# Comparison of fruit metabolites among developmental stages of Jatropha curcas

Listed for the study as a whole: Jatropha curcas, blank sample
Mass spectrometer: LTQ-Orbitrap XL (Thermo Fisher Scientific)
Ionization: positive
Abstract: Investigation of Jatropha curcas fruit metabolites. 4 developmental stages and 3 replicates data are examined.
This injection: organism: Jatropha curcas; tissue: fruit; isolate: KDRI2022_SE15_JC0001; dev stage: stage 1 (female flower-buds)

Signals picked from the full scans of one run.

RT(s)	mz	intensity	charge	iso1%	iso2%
895	302.081	8.1e4	-	-	-
897	209.092	1.5e5	-	-	-
897	274.176	1.5e5	-	-	-
897	260.160	1.3e5	-	-	-
897	204.027	1.0e5	-	-	-
897	286.176	9.9e4	1	14	-
899	287.124	2.0e5	-	-	-
899	138.055	1.2e5	-	-	-
901	188.038	2.6e5	-	-	-
901	440.076	1.1e5	-	-	-
901	588.239	8.5e4	-	-	-
902	334.092	1.4e5	1	15	-
902	392.095	1.2e5	-	-	-
902	360.213	8.5e4	-	-	-
904	850.131	4.5e5	1	29	11
904	323.087	2.8e5	1	15	-
904	783.067	2.0e5	1	41	13
904	758.207	1.5e5	1	33	-
904	220.121	1.5e5	-	-	-
904	802.081	1.1e5	-	-	-
904	1020.189	7.9e4	1	33	-
906	246.145	8.3e5	1	12	-
906	290.081	2.8e5	-	-	-
906	227.103	2.8e5	1	9	-
906	242.100	2.3e5	-	-	-
906	150.049	1.6e5	-	-	-
906	491.082	1.6e5	1	26	-
906	670.161	1.4e5	-	-	-
906	328.160	1.1e5	-	-	-
906	265.176	1.0e5	-	-	-
906	258.074	9.8e4	-	-	-
906	589.223	9.7e4	1	26	-
906	463.186	9.4e4	-	-	-
906	461.210	8.8e4	-	-	-
908	611.139	3.9e5	1	27	5
908	145.086	2.9e5	-	-	-
908	163.096	2.1e5	-	-	-
908	368.097	9.3e4	-	-	-
908	220.113	8.3e4	-	-	-
908	276.155	8.1e4	-	-	-
910	915.198	3.6e5	1	55	15
910	247.129	3.2e5	-	-	-
910	261.144	2.7e5	-	-	-
910	279.134	2.0e5	-	-	-
910	243.134	8.2e4	-	-	-
910	332.218	8.2e4	-	-	-
912	370.113	7.0e5	1	19	-
912	346.197	1.6e5	-	-	-
912	298.149	1.6e5	-	-	-
912	306.166	1.0e5	-	-	-
912	237.123	8.6e4	-	-	-
914	260.160	8.3e5	1	12	-
914	121.122	6.2e5	-	-	-
914	177.034	3.9e5	-	-	-
914	223.108	1.6e5	-	-	-
914	344.181	1.1e5	1	18	-
914	504.230	8.2e4	-	-	-
914	364.123	8.0e4	-	-	-
916	242.084	3.4e5	-	-	-
916	318.166	1.3e5	-	-	-
916	158.117	1.1e5	-	-	-
916	196.097	8.0e4	-	-	-
918	326.144	1.7e5	-	-	-
918	540.192	1.5e5	-	-	-
918	1045.260	1.4e5	1	56	16
920	485.092	4.6e5	1	23	-
920	595.144	4.5e5	1	32	-
920	836.115	4.1e5	1	38	-
920	281.149	3.0e5	1	14	-
920	816.219	2.9e5	1	36	-
920	637.139	2.3e5	1	34	-
920	307.138	2.3e5	-	-	-
920	467.081	1.7e5	1	21	-
920	799.192	1.6e5	1	32	-
922	276.107	1.7e5	-	-	-
923	360.132	5.3e5	1	13	-
923	288.191	1.3e5	-	-	-
923	392.155	1.2e5	-	-	-
923	181.053	1.1e5	-	-	-
923	312.165	1.0e5	-	-	-
925	818.104	1.8e5	-	-	-
925	549.192	1.7e5	-	-	-
927	350.144	2.5e5	-	-	-
927	171.065	1.7e5	-	-	-
927	144.065	1.2e5	-	-	-
929	743.203	5.8e5	1	35	8
929	778.240	4.2e5	1	33	-
929	244.040	3.3e5	-	-	-
929	190.050	1.4e5	-	-	-
929	262.050	8.6e4	-	-	-
931	307.060	2.1e5	-	-	-
931	263.070	1.7e5	-	-	-
931	558.229	1.4e5	-	-	-
931	572.245	1.4e5	1	31	-
931	349.107	1.2e5	-	-	-
931	1147.347	1.0e5	1	59	-
931	133.050	9.7e4	-	-	-
933	526.113	4.3e5	1	27	-
933	333.648	2.2e5	2	47	-
933	115.039	1.8e5	-	-	-
933	146.118	1.1e5	-	-	-
933	658.156	1.1e5	-	-	-
934	190.050	8.2e5	1	9	-
934	392.095	8.0e5	1	19	-
934	408.069	5.6e5	1	18	8
934	415.171	4.7e5	1	17	-
934	389.087	2.9e5	2	35	-
934	162.055	2.8e5	-	-	-
934	751.198	1.9e5	2	67	-
934	208.055	1.5e5	-	-	-
934	468.113	1.3e5	-	-	-
934	1108.326	1.1e5	-	-	-
934	208.068	9.3e4	-	-	-
934	401.155	9.2e4	-	-	-
934	217.058	9.0e4	-	-	-
936	763.178	5.8e5	1	30	8
936	415.114	2.5e5	1	26	-
936	370.113	2.3e5	1	17	-
936	994.968	2.0e5	2	87	-
936	573.640	1.8e5	2	55	-
936	978.387	1.5e5	1	50	14
936	601.125	1.5e5	1	26	-
936	935.752	1.4e5	2	90	-
936	506.187	1.4e5	1	33	-
936	1125.352	1.1e5	1	69	-
936	758.193	1.0e5	2	76	-
936	413.155	8.9e4	-	-	-
936	302.207	8.2e4	-	-	-
938	440.077	3.6e5	1	18	-
938	208.056	2.9e5	-	-	-
938	208.064	2.9e5	1	14	65
938	225.047	2.7e5	2	21	-
938	394.071	2.6e5	1	19	-
938	387.149	1.5e5	-	-	-
938	1008.132	1.4e5	1	50	21
938	481.204	1.4e5	-	-	-
938	387.128	1.4e5	-	-	-
938	727.208	1.1e5	1	26	-
938	212.520	8.1e4	-	-	-
939	449.108	8.6e4	-	-	-
941	850.131	3.0e5	1	34	10
941	499.071	1.1e5	1	23	-
943	315.071	4.6e5	1	13	-
943	231.170	3.6e5	-	-	-
943	549.192	1.6e5	1	18	-
943	502.119	1.4e5	-	-	-
943	304.186	1.3e5	-	-	-
943	290.171	9.4e4	-	-	-
945	247.129	8.3e5	1	10	-
945	801.078	2.7e5	-	-	-
945	224.078	1.4e5	-	-	-
945	320.181	8.5e4	-	-	-
947	332.134	3.6e5	1	13	-
947	243.134	3.0e5	-	-	-
947	704.185	1.4e5	-	-	-
947	375.187	1.3e5	-	-	-
947	584.205	1.2e5	-	-	-
947	274.176	1.0e5	-	-	-
947	551.351	8.7e4	1	29	-
949	177.034	3.8e5	-	-	-
949	899.203	1.7e5	1	50	-
949	246.145	1.2e5	-	-	-
949	318.202	9.2e4	-	-	-
951	191.091	1.5e5	-	-	-
951	837.118	1.3e5	-	-	-
951	173.081	1.3e5	-	-	-
951	508.181	1.1e5	-	-	-
951	491.082	8.2e4	-	-	-
953	307.081	7.7e5	1	17	-
953	271.060	4.1e5	1	14	-
953	741.202	2.0e5	1	42	-
953	151.039	1.5e5	-	-	-
953	139.039	1.3e5	-	-	-
953	359.034	1.2e5	-	-	-
953	276.155	8.8e4	-	-	-
957	761.213	6.9e5	1	37	10
957	743.202	3.4e5	1	35	8
957	453.139	2.5e5	1	24	-
957	346.197	1.9e5	1	16	-
957	778.239	1.6e5	1	31	-
957	218.060	1.3e5	-	-	-
957	470.165	8.5e4	-	-	-
959	540.946	2.5e5	-	-	-
959	260.160	9.4e4	-	-	-
961	595.144	5.3e5	1	38	9
961	836.115	3.4e5	-	-	-
961	134.987	1.2e5	-	-	-
961	290.171	1.0e5	-	-	-
961	332.218	9.3e4	-	-	-
963	342.202	2.7e5	-	-	-
963	204.027	9.0e4	-	-	-
965	234.135	1.3e5	-	-	-
967	510.194	6.2e5	1	22	-
967	435.713	3.0e5	2	47	-
967	113.060	1.6e5	-	-	-
967	1029.266	1.4e5	1	61	-
967	288.191	1.1e5	-	-	-
967	131.070	8.2e4	-	-	-
968	467.082	6.1e5	1	24	-
968	130.008	2.0e5	-	-	-
